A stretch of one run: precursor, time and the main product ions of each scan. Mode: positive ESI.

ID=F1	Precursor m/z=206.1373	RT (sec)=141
mass RelativeIntensity
206.1377 999
118.0466 190
95.0490 118
100.0400 105
105.0303 85
109.1017 78
143.1099 78
177.1033 75
146.1225 66
149.0962 61
$$$$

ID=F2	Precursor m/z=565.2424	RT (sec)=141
mass RelativeIntensity
251.1228 999
303.0826 715
435.1241 209
337.0971 173
304.0868 167
436.1339 116
383.1522 74
167.0727 73
365.1235 68
385.1520 66
252.1273 65
338.0994 64
384.1575 55
252.0888 49
337.0432 49
285.0771 47
163.0405 43
231.0983 43
341.0931 40
349.1434 40
309.1404 39
291.1018 39
183.0043 37
209.0328 36
549.2089 36
436.0860 35
199.0623 35
207.0614 34
$$$$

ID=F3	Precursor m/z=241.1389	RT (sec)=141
mass RelativeIntensity
241.1398 999
126.9860 106
153.0897 100
154.0612 89
163.1155 86
126.0472 84
193.0876 82
132.1030 81
181.0882 81
195.0689 81
226.9432 81
221.1873 79
155.1139 75
197.1365 71
207.0978 71
223.0483 68
225.1470 68
213.0801 54
207.1549 52
165.0188 46
$$$$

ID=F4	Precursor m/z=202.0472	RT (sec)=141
mass RelativeIntensity
202.0501 999
184.1305 131
183.1359 97
115.0615 90
184.1730 90
198.1405 69
167.1102 65
123.0831 57
165.1306 49
183.1049 42
183.0830 32
$$$$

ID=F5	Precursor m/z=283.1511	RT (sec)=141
mass RelativeIntensity
283.1519 999
111.0800 193
267.1529 185
281.1307 169
215.0189 156
265.2513 156
247.1326 132
127.1561 126
164.1101 126
139.1167 124
262.0611 124
266.1745 119
265.1096 115
179.1455 111
265.1481 109
97.0764 107
121.0272 106
265.2255 106
141.1646 102
167.0648 100
223.1961 100
97.0622 98
125.0634 98
207.1041 98
277.0175 98
173.0397 96
159.0818 95
121.0707 89
$$$$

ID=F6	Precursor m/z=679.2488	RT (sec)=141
mass RelativeIntensity
365.1346 999
337.1057 453
366.1433 169
338.0959 102
366.1116 76
337.0460 72
365.0565 49
366.0723 35
365.0099 32
339.1064 28
149.0585 24
339.1344 23
367.1396 22
261.1133 21
$$$$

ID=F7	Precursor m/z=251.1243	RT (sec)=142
mass RelativeIntensity
251.1212 999
95.0840 178
234.0847 140
130.0823 130
137.0125 110
123.0804 107
125.0900 107
181.0354 107
198.1008 90
200.0696 87
188.0907 82
219.1104 78
105.0714 74
209.0646 72
215.0354 71
191.0353 69
233.0817 69
207.1054 66
157.0582 64
223.0197 58
244.0473 53
216.1337 52
235.0799 52
241.0324 52
234.1078 45
121.0723 19
$$$$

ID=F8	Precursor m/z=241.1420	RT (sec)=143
mass RelativeIntensity
241.1426 999
121.0642 235
215.1150 170
126.0336 136
181.0819 131
129.0947 118
98.9771 116
165.0932 110
179.0954 108
223.0714 106
219.0410 105
125.0924 103
152.0353 103
125.0685 99
207.1397 99
99.0452 97
183.1780 97
187.0762 93
195.1051 93
180.1402 86
234.9760 86
223.1523 82
224.9984 82
225.0750 80
223.0917 78
209.0699 77
179.1365 75
224.1470 73
$$$$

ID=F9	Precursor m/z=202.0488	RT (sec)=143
mass RelativeIntensity
202.0490 999
187.0986 187
184.1466 169
166.0718 135
103.0754 105
91.0615 99
141.0994 92
151.0613 92
167.0696 90
183.1524 89
184.1009 89
123.0766 84
183.1014 82
105.0726 79
184.1702 77
167.1070 76
185.1253 57
109.1041 56
175.8105 56
131.0305 43
110.0237 39
$$$$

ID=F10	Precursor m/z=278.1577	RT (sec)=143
mass RelativeIntensity
278.1598 999
276.1678 116
243.1245 113
204.0426 107
118.0494 106
182.1273 97
156.0133 93
261.1406 74
118.0300 71
141.8817 65
183.1262 59
188.1009 55
171.0791 52
244.1253 51
260.1649 51
100.0375 50
123.1017 47
92.0492 46
114.0559 45
174.1294 45
211.1327 44
250.1360 44
186.0122 44
200.0969 44
148.9613 42
276.1057 42
120.0813 42
88.0405 40
$$$$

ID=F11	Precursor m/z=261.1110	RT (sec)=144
mass RelativeIntensity
261.1145 999
243.1224 334
243.1097 315
225.1131 192
127.0963 145
163.1150 141
187.1060 138
218.1297 138
138.1013 132
251.1030 130
224.1398 128
160.0583 126
202.1001 124
214.1434 124
196.1374 121
185.0398 113
153.1047 111
242.1116 109
133.0319 107
245.1320 104
244.1009 102
224.0802 100
227.1645 100
141.0896 98
232.0296 96
160.0753 94
206.1176 92
215.0274 92
$$$$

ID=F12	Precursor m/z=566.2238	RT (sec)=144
mass RelativeIntensity
303.0819 999
435.1205 526
337.1106 375
365.1374 352
251.1235 323
265.0934 196
304.0997 156
209.0798 150
151.0449 136
304.0500 123
181.0509 119
417.1324 119
357.0988 115
366.1351 111
325.1001 109
284.9835 107
283.1342 101
199.0515 98
391.1194 98
252.1645 97
549.1919 97
303.0403 94
323.1508 94
545.1569 93
247.1023 88
275.1614 87
315.0891 86
238.0616 83
$$$$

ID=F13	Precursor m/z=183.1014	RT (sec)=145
mass RelativeIntensity
137.0939 999
147.0795 900
165.0892 875
107.0889 863
107.0520 851
159.9565 764
125.0354 727
159.9720 703
121.0589 629
167.1231 629
141.9581 580
165.0594 506
97.9660 493
95.0912 419
$$$$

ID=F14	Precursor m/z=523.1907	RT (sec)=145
mass RelativeIntensity
337.1062 999
338.1132 375
337.0439 177
95.0119 80
307.1092 78
257.1434 75
102.0567 69
339.1111 68
281.0898 67
295.0656 65
190.0954 64
177.0596 64
182.0531 64
149.0989 63
244.1009 61
316.0943 61
304.1841 59
365.1400 58
221.0956 57
209.1180 56
95.0859 55
365.1147 54
281.1291 53
346.1325 53
181.1313 52
484.3028 52
211.0878 51
262.1580 51
$$$$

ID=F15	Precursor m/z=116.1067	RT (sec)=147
mass RelativeIntensity
116.1075 999
116.0718 122
116.0536 90
116.2947 19
$$$$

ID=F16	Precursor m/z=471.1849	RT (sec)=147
mass RelativeIntensity
471.1811 999
283.1558 103
192.0701 86
233.0786 85
261.1013 77
357.1577 74
218.0832 70
203.1319 68
357.2116 66
257.1419 62
288.1524 60
234.0737 59
223.0369 57
265.1559 57
181.0592 56
279.1241 55
185.0838 55
244.1530 54
328.1038 54
131.0524 51
241.0655 50
303.0828 50
334.1426 50
337.1380 49
194.1012 48
295.1411 48
345.0273 47
263.1009 43
$$$$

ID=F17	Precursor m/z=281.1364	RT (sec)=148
mass RelativeIntensity
281.1379 999
279.0832 319
263.2353 211
279.1302 165
262.1487 147
119.0348 118
102.0767 115
246.1530 110
265.1393 107
270.0581 102
206.0463 101
131.0597 99
268.0767 99
171.1199 98
241.0136 95
111.1210 93
137.0961 92
279.2284 87
169.0771 86
245.1684 84
207.1806 82
239.1550 82
247.2047 82
279.1599 82
156.0056 79
186.0118 79
155.0988 78
193.1348 78
$$$$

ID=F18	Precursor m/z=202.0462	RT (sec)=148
mass RelativeIntensity
202.0473 999
137.1298 220
113.0069 205
183.0933 199
167.1098 196
184.1189 175
183.1463 111
182.0486 93
95.0704 54
177.0039 54
169.1067 48
$$$$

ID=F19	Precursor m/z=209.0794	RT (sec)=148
mass RelativeIntensity
209.0758 999
149.0553 614
193.1335 293
118.0567 273
127.0655 256
103.0390 222
139.1096 218
191.1049 208
190.0738 191
164.1004 174
190.0507 160
177.0568 150
190.1233 150
191.1446 130
195.0369 123
190.1478 55
$$$$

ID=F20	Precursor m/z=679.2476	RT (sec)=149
mass RelativeIntensity
365.1328 999
337.1063 579
366.1372 219
338.1092 141
366.0984 58
339.1041 35
367.1500 33
243.0963 31
336.9991 25
190.0890 23
338.0725 23
365.0077 21
$$$$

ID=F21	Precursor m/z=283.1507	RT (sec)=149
mass RelativeIntensity
283.1504 999
247.2393 131
265.2413 111
265.1457 86
165.0868 82
163.1445 78
281.1284 64
97.1049 53
247.1112 51
265.1125 50
135.1163 49
262.0939 49
247.1343 48
263.0968 46
212.0915 44
265.1721 43
160.9471 42
107.0815 41
266.2500 41
130.0837 40
91.0478 40
151.0838 39
149.1316 38
101.0581 36
129.0963 36
225.1379 36
200.1721 35
227.0711 35
$$$$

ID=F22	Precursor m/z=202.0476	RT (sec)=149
mass RelativeIntensity
202.0497 999
157.0899 170
141.0906 83
184.0532 71
155.1115 66
128.9491 65
109.0938 62
165.0839 55
142.0869 54
97.0699 50
183.0938 49
125.0986 43
136.9474 37
100.0747 13
$$$$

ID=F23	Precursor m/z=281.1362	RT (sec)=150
mass RelativeIntensity
281.1366 999
265.2521 330
265.1237 155
151.0879 149
279.1199 149
169.0910 112
109.1063 105
147.0702 105
191.0037 102
162.0096 97
188.0862 96
85.0843 94
181.1666 94
208.1460 94
245.1237 94
169.1971 91
259.0819 91
199.1692 90
132.0623 88
213.2015 88
159.1031 85
233.1042 85
204.0496 83
225.1775 82
264.1593 82
239.1111 79
247.1290 77
200.0708 74
$$$$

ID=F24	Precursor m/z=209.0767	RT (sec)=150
mass RelativeIntensity
105.0316 999
149.0581 872
109.0569 715
121.1013 676
158.0683 656
152.1119 647
111.0799 617
131.0915 568
177.2208 568
109.0974 559
121.0642 529
191.1161 519
119.0863 509
136.0330 480
198.1508 480
189.0347 372
144.0218 343
203.0660 313
205.0033 147
$$$$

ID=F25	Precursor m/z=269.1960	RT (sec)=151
mass RelativeIntensity
269.1932 999
112.0738 327
255.0928 246
209.1321 239
251.0816 232
105.0689 225
235.0941 225
237.1622 211
109.0613 204
204.1408 197
195.0529 186
250.0988 176
169.1243 172
235.0375 169
195.1481 162
232.1716 158
235.0717 158
245.1003 148
233.1699 144
167.1476 130
191.0545 130
250.0648 123
223.1270 120
187.1003 116
96.9318 113
187.1185 105
217.0778 105
249.0804 102
$$$$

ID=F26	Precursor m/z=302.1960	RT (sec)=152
mass RelativeIntensity
302.1919 999
184.1347 152
244.1935 125
112.1166 89
267.1115 77
266.1838 75
140.0782 75
105.0396 73
122.1086 67
227.1348 66
202.1106 64
267.1525 63
244.1454 60
215.0496 59
230.0186 59
247.1337 59
99.0386 55
140.0633 52
200.0777 52
172.0948 51
284.1577 51
231.0641 50
112.0744 49
217.1207 49
239.0544 49
121.0663 48
179.0067 48
249.1064 48
$$$$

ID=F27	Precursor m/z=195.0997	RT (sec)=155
mass RelativeIntensity
159.0776 999
149.0915 896
109.0272 803
162.0778 793
111.0839 690
135.0832 443
189.0447 371
178.0955 330
134.0611 154
$$$$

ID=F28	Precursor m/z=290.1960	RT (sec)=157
mass RelativeIntensity
290.1988 999
230.1769 283
272.1910 202
212.1628 187
174.0750 144
149.0991 134
175.0803 91
211.1381 77
184.1724 74
173.1199 73
130.0489 67
172.1353 65
242.1760 64
288.1749 64
143.1053 62
243.1671 59
191.0564 58
142.0909 56
153.0692 56
163.1072 56
193.1217 55
194.1423 55
179.1063 54
209.0525 53
242.1405 53
158.0644 52
201.1133 52
116.1078 51
$$$$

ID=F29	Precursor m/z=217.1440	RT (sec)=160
mass RelativeIntensity
217.1408 999
105.0346 289
198.1912 229
181.1118 209
191.0950 199
190.1229 196
135.0479 179
171.0981 173
169.0921 169
163.1044 156
152.1055 153
174.0739 143
186.0139 143
81.0751 133
199.0882 133
126.1041 126
196.9763 126
153.0909 116
201.0760 113
201.1136 113
170.1512 110
82.0429 76
81.8696 50
$$$$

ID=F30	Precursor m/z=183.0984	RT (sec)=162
mass RelativeIntensity
183.0980 999
159.9742 129
95.0460 49
167.0921 42
121.0650 39
138.0904 38
141.9643 38
109.0921 36
165.0908 34
137.1144 33
97.9646 32
109.0519 32
91.0503 31
154.0714 31
95.0880 31
123.0467 31
165.1351 27
119.0704 22
139.1096 21
159.9489 8
$$$$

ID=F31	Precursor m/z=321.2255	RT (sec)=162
mass RelativeIntensity
143.1058 999
161.1173 247
144.1119 212
162.1234 141
143.0830 126
303.0239 118
97.1032 108
277.0826 105
225.0359 101
155.0276 97
249.0784 96
250.0981 96
294.1162 96
237.0797 94
285.1317 94
103.0611 93
231.1245 93
303.1199 86
235.1818 83
125.0849 82
269.1367 82
208.0721 80
186.0535 79
236.9844 79
163.0264 74
219.0261 74
273.1613 74
277.1583 72
$$$$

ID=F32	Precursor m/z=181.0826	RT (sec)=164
mass RelativeIntensity
181.0824 999
135.0815 129
110.0364 79
153.0072 79
140.9629 76
165.0950 76
142.0231 60
153.0723 59
154.0506 56
121.0987 49
137.0738 49
163.1081 47
141.0441 44
171.0302 44
171.0748 37
177.9699 27
$$$$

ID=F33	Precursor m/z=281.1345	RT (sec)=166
mass RelativeIntensity
281.1327 999
245.1360 80
105.0745 73
195.1542 68
207.1699 59
227.1297 59
171.1446 56
148.0703 55
109.0732 54
171.1151 54
125.0905 52
173.0487 49
255.0984 49
111.0799 47
274.0395 47
263.1456 46
95.0834 44
125.1380 41
210.1233 41
247.1367 41
250.1461 41
265.0843 41
227.1844 40
123.0428 39
177.1487 39
239.1161 39
169.0763 38
265.2433 38
$$$$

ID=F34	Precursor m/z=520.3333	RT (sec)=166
mass RelativeIntensity
520.3400 999
503.3118 634
177.1062 351
337.1113 305
267.1550 272
307.1555 236
133.0900 228
265.0903 228
235.1184 217
151.0386 206
435.1277 200
225.1112 187
293.1417 184
129.1042 181
318.0678 176
295.1233 173
242.0798 170
450.2124 170
123.0392 167
204.1642 162
194.9878 156
281.0949 156
245.1341 154
316.1205 154
208.0217 151
275.0699 151
365.1521 151
242.1290 148
$$$$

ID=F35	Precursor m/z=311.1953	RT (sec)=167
mass RelativeIntensity
311.1949 999
293.1820 233
294.1772 93
193.1339 75
309.1755 62
120.0841 39
191.1106 33
309.2003 31
149.0446 31
224.0815 30
199.1000 29
222.1645 29
293.1360 27
165.1330 25
211.1420 24
264.2844 22
275.1939 22
132.0557 22
163.1022 22
179.1114 22
207.0715 22
263.1713 22
167.1371 22
275.0960 22
207.0342 21
275.0569 21
223.1294 21
265.1898 21
$$$$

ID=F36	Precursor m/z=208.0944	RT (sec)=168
mass RelativeIntensity
105.0739 999
208.0930 910
191.1063 772
173.0895 616
133.0660 544
162.0815 433
181.0886 394
167.1355 383
95.0856 339
190.1167 339
149.1019 311
141.1284 294
148.0725 289
119.0548 278
153.0496 233
165.1383 228
84.9644 211
92.0514 211
123.0875 211
201.0739 194
189.0817 139
189.1273 139
$$$$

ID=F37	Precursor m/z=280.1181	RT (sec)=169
mass RelativeIntensity
130.0510 999
148.0645 949
105.0689 622
261.1483 404
278.1893 365
240.1327 315
220.1332 295
263.1083 295
101.0971 284
232.0839 264
277.1201 260
221.0313 257
163.0319 245
253.1455 241
150.0696 237
263.1960 237
264.1810 237
225.0835 229
243.1071 229
97.0899 222
233.1563 214
149.0594 206
227.1463 198
246.1280 198
262.1989 198
123.0378 183
167.0722 183
263.1846 183
$$$$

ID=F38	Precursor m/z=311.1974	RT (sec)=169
mass RelativeIntensity
309.1837 999
293.1889 992
309.1367 887
292.1617 685
167.0963 677
152.0573 552
277.1880 545
293.1275 524
295.0898 517
238.0965 510
264.0711 482
250.1082 475
240.0085 468
251.1548 468
193.1331 461
222.1609 433
309.0574 412
163.0848 405
275.1242 398
275.1646 398
309.2319 391
85.0312 377
173.0592 377
211.1098 377
211.1442 377
216.1516 377
253.2584 377
295.1423 377
$$$$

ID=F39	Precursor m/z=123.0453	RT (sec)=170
mass RelativeIntensity
123.0450 999
105.0375 121
96.0468 44
79.0475 43
$$$$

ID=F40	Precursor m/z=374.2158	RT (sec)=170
mass RelativeIntensity
374.2175 999
188.0901 304
132.0280 186
328.2108 124
329.2083 63
282.1932 40
100.0726 38
214.1485 35
340.1425 32
112.1189 29
149.0552 29
196.1314 29
168.1217 29
193.1210 29
253.1861 29
243.1198 28
162.0681 27
357.1442 27
355.1567 27
125.0970 27
188.0524 25
371.1543 25
196.1060 24
235.0986 24
160.0492 24
184.1364 24
192.1425 24
216.1036 24
$$$$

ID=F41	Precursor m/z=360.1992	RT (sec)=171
mass RelativeIntensity
360.2043 999
163.0763 878
174.0763 609
164.0831 189
128.0664 142
314.1916 138
358.1811 114
127.0404 98
175.0764 78
118.0826 70
358.2305 68
162.0686 68
343.1457 68
105.0348 65
120.0776 62
315.2068 61
155.0661 59
327.0558 51
328.2329 50
344.2427 50
179.0947 50
232.1322 49
187.1390 47
249.1444 47
161.0507 45
278.1497 45
327.1933 45
97.0640 44
$$$$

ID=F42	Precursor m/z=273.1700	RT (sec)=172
mass RelativeIntensity
273.1699 999
168.1338 80
191.1586 79
201.0889 75
109.1010 69
149.0667 66
179.1560 63
204.0769 60
220.1017 60
105.0541 54
157.1004 54
193.0755 53
242.1022 52
157.0551 48
171.0974 48
86.0532 43
229.0362 43
160.0617 42
121.1084 40
181.0835 39
221.0890 39
256.1376 39
271.1749 39
271.2548 39
119.0851 38
173.0522 38
100.1147 36
257.1968 36
$$$$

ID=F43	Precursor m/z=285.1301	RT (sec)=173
mass RelativeIntensity
285.1324 999
283.1266 107
283.2228 98
283.1480 97
283.2104 96
267.1559 81
99.0510 67
109.0955 62
149.0636 61
113.1338 59
236.0694 59
169.0509 58
99.0376 57
112.0804 56
172.1490 54
249.1841 54
239.0723 52
245.0592 52
259.0920 52
265.2634 52
197.1157 52
225.1155 50
177.1643 48
212.0641 46
249.1575 44
95.0837 43
97.1003 42
237.1075 42
$$$$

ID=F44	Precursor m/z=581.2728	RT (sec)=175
mass RelativeIntensity
267.1551 999
268.1590 228
337.1084 211
269.1402 78
265.1461 72
267.0853 49
338.0985 47
283.1123 44
366.1443 29
295.1257 28
266.1104 28
295.0676 28
167.0552 26
354.1192 26
197.0813 24
271.0857 24
307.1453 23
253.0811 23
353.1526 23
515.1376 23
525.2571 23
380.1570 22
304.1221 22
365.1305 21
151.1045 21
353.1910 21
270.1424 21
403.1510 20
$$$$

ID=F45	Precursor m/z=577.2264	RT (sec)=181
mass RelativeIntensity
577.2239 999
337.1018 292
365.1304 179
338.1046 97
261.1061 87
265.1369 61
366.1389 48
267.1576 40
263.1311 35
267.1143 33
365.0858 33
173.0927 32
307.0959 31
244.1812 30
195.0983 30
351.1890 29
244.0453 27
305.1367 27
183.1053 26
359.0531 26
365.0380 26
225.1114 25
310.1665 24
297.0982 24
287.0596 24
161.1021 23
243.1594 23
279.1194 23
$$$$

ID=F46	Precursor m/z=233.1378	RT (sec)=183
mass RelativeIntensity
215.1253 999
179.1040 421
197.1155 421
151.1106 223
169.1159 126
161.1000 123
216.1371 119
133.0982 104
97.0626 73
199.1327 66
215.0773 66
137.1224 64
109.0944 63
198.1208 60
191.1349 59
159.0275 55
173.0607 54
147.0798 52
105.0739 51
128.9512 48
180.0973 46
217.0996 45
171.1298 43
190.0636 40
143.0495 39
189.1154 39
173.0860 38
186.1218 38
$$$$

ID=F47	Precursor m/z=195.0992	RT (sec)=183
mass RelativeIntensity
195.1012 999
168.0733 100
123.1207 88
137.1391 83
137.0972 74
131.0750 73
177.0900 71
109.0686 67
129.0706 60
93.0686 55
177.1622 52
176.1180 47
151.0763 44
189.0397 19
$$$$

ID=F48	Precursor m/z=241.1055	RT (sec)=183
mass RelativeIntensity
241.1053 999
223.1342 215
149.0918 207
167.1064 200
97.0656 173
205.0893 164
225.1537 154
161.1044 152
207.1376 152
131.0855 145
179.1001 145
107.0839 143
132.1048 131
156.0621 129
183.0886 127
189.0365 124
207.0851 124
95.0872 116
97.1094 112
186.1134 112
93.0715 110
223.0850 110
200.2088 108
197.1505 107
109.1024 103
149.0717 101
133.1046 99
153.1316 99
$$$$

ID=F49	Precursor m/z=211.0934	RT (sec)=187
mass RelativeIntensity
211.0915 999
149.0596 104
193.1686 37
98.9875 32
105.0327 28
147.0726 23
109.0996 22
167.0761 19
167.0553 19
168.0704 19
91.0505 16
105.0012 16
152.1521 16
149.0019 15
133.0984 14
192.1075 14
150.0622 13
209.1466 13
95.0498 13
99.0409 13
148.9589 13
193.1386 12
177.0966 11
183.1432 10
150.0387 10
182.1170 8
166.1015 7
$$$$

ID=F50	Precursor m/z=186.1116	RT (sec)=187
mass RelativeIntensity
186.1099 999
116.0377 119
84.9638 74
157.0685 68
116.1056 50
127.0880 48
93.0753 44
98.9005 40
95.0858 38
99.0107 34
116.0201 33
88.0532 30
151.0617 23
$$$$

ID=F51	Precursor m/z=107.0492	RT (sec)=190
mass RelativeIntensity
107.0505 999
107.0312 317
107.0807 224
107.0101 142
$$$$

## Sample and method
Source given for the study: environmental samples
MS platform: maXis
Treatment: cadaver decomposition
Method: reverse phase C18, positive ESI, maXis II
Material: soil swab near human cadaver
Setting: semi-arid steppe facility
Study: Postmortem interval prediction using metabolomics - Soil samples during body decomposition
